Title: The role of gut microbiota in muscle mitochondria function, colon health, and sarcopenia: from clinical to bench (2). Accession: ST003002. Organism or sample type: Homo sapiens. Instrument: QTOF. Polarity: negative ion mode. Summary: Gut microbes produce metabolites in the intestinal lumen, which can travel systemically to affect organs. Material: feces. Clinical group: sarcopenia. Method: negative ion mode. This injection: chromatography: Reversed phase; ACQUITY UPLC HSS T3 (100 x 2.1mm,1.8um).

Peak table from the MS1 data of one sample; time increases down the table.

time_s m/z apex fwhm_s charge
244 116.051 1.1e3 4 -
244 190.051 1.1e3 3 -
244 236.056 1.1e3 4 -
244 409.139 1.0e3 2 -
244 363.098 9.0e2 2 -
244 132.046 8.9e2 4 -
244 142.066 8.6e2 3 -
244 405.108 7.8e2 3 -
244 437.098 7.2e2 3 -
244 439.112 6.5e2 3 -
244 234.041 5.5e2 3 -
244 160.040 5.0e2 4 -
244 375.098 4.8e2 2 -
244 172.040 4.8e2 4 -
244 203.046 4.0e2 2 -
244 332.925 3.3e2 2 -
244 146.026 3.2e2 2 -
244 553.336 3.2e2 2 -
244 382.899 2.9e2 3 -
245 130.066 1.4e3 4 -
245 423.118 1.4e3 3 1
245 421.103 1.2e3 3 -
245 407.123 1.0e3 3 -
245 265.046 9.7e2 4 -
245 191.046 8.8e2 4 -
245 218.045 8.2e2 3 -
245 186.056 8.1e2 4 -
245 289.044 7.6e2 4 -
245 324.015 6.7e2 3 -
245 347.103 6.2e2 3 -
245 328.043 5.7e2 3 -
245 365.113 4.2e2 3 -
245 239.129 4.1e2 2 -
245 364.908 3.7e2 2 -
245 452.109 2.5e2 2 -
245 262.024 5.7e2 5 -
245 193.050 5.6e2 3 -
246 567.313 1.7e3 2 1
246 447.092 1.6e3 3 -
246 420.158 4.8e2 6 -
246 955.968 3.3e2 8 -
247 187.098 3.5e2 14 -
247 449.106 3.1e2 2 -
247 315.123 7.7e2 3 -
247 259.049 5.8e2 3 -
247 351.099 5.8e2 3 -
247 183.064 5.3e2 2 -
247 378.118 4.3e2 3 -
248 319.129 1.6e3 3 -
248 136.077 3.2e2 2 -
248 268.953 2.8e2 3 -
248 335.161 1.7e3 5 1
248 259.145 1.3e3 5 -
248 406.077 1.1e3 3 -
248 303.135 8.5e2 5 -
248 371.137 4.8e2 4 -
248 431.970 3.3e2 2 -
249 163.040 9.6e2 3 -
249 467.945 4.9e2 3 -
249 469.944 4.9e2 2 -
249 243.123 4.0e2 5 -
249 229.108 3.1e2 3 -
249 345.096 4.1e2 2 -
249 275.146 3.5e2 4 -
250 187.861 3.4e2 17 -
250 404.061 3.3e2 3 -
250 983.989 3.2e2 20 -
250 537.101 2.9e2 3 -
250 165.911 2.9e2 4 -
250 289.165 1.0e3 3 -
250 189.957 4.9e2 37 -
250 553.336 4.7e2 2 -
251 451.103 1.2e3 5 1
251 339.050 8.2e2 4 -
251 175.040 5.4e2 4 -
251 219.030 5.2e2 3 -
251 227.129 4.5e2 8 -
251 213.113 4.0e2 22 -
251 453.118 1.7e3 4 1
251 168.887 3.8e2 9 -
251 99.926 3.1e2 7 -
251 516.113 2.9e2 2 -
252 269.175 6.6e2 2 -
252 449.085 3.3e2 3 -
252 245.139 1.2e3 5 -
252 310.128 4.9e2 2 -
252 514.098 4.7e2 3 -
252 231.123 4.7e2 2 -
253 217.851 4.2e2 35 -
253 301.144 5.8e2 2 -
253 273.124 5.5e2 3 -
253 255.115 4.7e2 4 -
254 363.180 1.0e3 3 -
254 243.898 4.5e2 29 -
254 317.150 3.1e2 6 -
254 317.106 1.2e3 3 -
254 380.100 4.5e2 2 -
254 194.956 2.7e2 5 -
255 138.019 1.7e3 3 -
255 241.108 1.6e3 3 -
